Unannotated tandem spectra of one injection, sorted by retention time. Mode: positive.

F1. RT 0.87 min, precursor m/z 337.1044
peak 239.243 / 28
peak 268.016 / 17
peak 271.009 / 19
peak 285.224 / 30
peak 289.926 / 23
peak 297.148 / 19
peak 316.661 / 25
peak 332.331 / 23
peak 335.175 / 18
peak 337.102 / 100

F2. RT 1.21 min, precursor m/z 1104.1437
peak 130.903 / 34
peak 183.097 / 100
peak 185.046 / 41
peak 347.148 / 25
peak 458.865 / 32
peak 790.021 / 38
peak 834.494 / 34
peak 921.968 / 33
peak 943.975 / 23
peak 944.997 / 27

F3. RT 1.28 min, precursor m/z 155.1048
peak 107.052 / 80
peak 110.961 / 100
peak 116.978 / 100
peak 139.962 / 100

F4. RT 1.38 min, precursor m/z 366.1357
peak 139.029 / 28
peak 167.083 / 43
peak 211.024 / 32
peak 279.089 / 36
peak 299.189 / 25
peak 305.133 / 28
peak 312.738 / 30
peak 351.272 / 31
peak 361.670 / 46
peak 366.135 / 100

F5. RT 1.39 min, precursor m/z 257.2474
peak 116.930 / 29
peak 144.111 / 28
peak 167.147 / 29
peak 178.151 / 29
peak 181.154 / 27
peak 189.170 / 32
peak 219.209 / 54
peak 245.088 / 27
peak 255.119 / 49
peak 257.245 / 100

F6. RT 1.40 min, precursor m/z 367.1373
peak 156.983 / 11
peak 230.251 / 9
peak 312.151 / 11
peak 313.263 / 15
peak 315.352 / 10
peak 342.180 / 16
peak 359.248 / 10
peak 365.081 / 11
peak 365.135 / 100
peak 365.260 / 14

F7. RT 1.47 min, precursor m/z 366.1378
peak 165.039 / 33
peak 183.107 / 23
peak 219.032 / 30
peak 277.088 / 28
peak 323.154 / 34
peak 324.164 / 24
peak 333.036 / 22
peak 364.100 / 15
peak 364.192 / 16
peak 366.140 / 100

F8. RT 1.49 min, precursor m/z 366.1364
peak 276.016 / 31
peak 286.132 / 30
peak 293.860 / 23
peak 305.989 / 23
peak 323.122 / 27
peak 324.150 / 27
peak 328.864 / 23
peak 342.182 / 23
peak 366.135 / 100

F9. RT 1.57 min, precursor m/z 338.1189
peak 131.000 / 84
peak 159.067 / 100
peak 184.884 / 88
peak 272.075 / 84
peak 332.712 / 94
peak 335.109 / 57

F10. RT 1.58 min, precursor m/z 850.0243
peak 140.859 / 28
peak 283.010 / 32
peak 320.922 / 29
peak 347.986 / 29
peak 448.858 / 30
peak 451.971 / 29
peak 492.966 / 28
peak 675.998 / 29
peak 807.992 / 100
peak 850.021 / 40

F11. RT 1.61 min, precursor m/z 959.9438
peak 499.479 / 83
peak 541.601 / 69
peak 646.899 / 100
peak 664.307 / 63
peak 677.121 / 94
peak 842.632 / 73
peak 850.061 / 65
peak 906.730 / 69
peak 957.981 / 69
peak 958.062 / 62

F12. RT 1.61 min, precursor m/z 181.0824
peak 97.969 / 56
peak 113.966 / 51
peak 139.965 / 56
peak 141.124 / 47
peak 141.959 / 100
peak 147.981 / 7
peak 159.970 / 46
peak 177.986 / 60

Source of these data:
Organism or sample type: Homo sapiens
Instrument: maXis
Study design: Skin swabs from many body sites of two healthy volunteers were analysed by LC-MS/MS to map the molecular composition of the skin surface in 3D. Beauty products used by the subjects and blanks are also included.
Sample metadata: material: skin swab
Project: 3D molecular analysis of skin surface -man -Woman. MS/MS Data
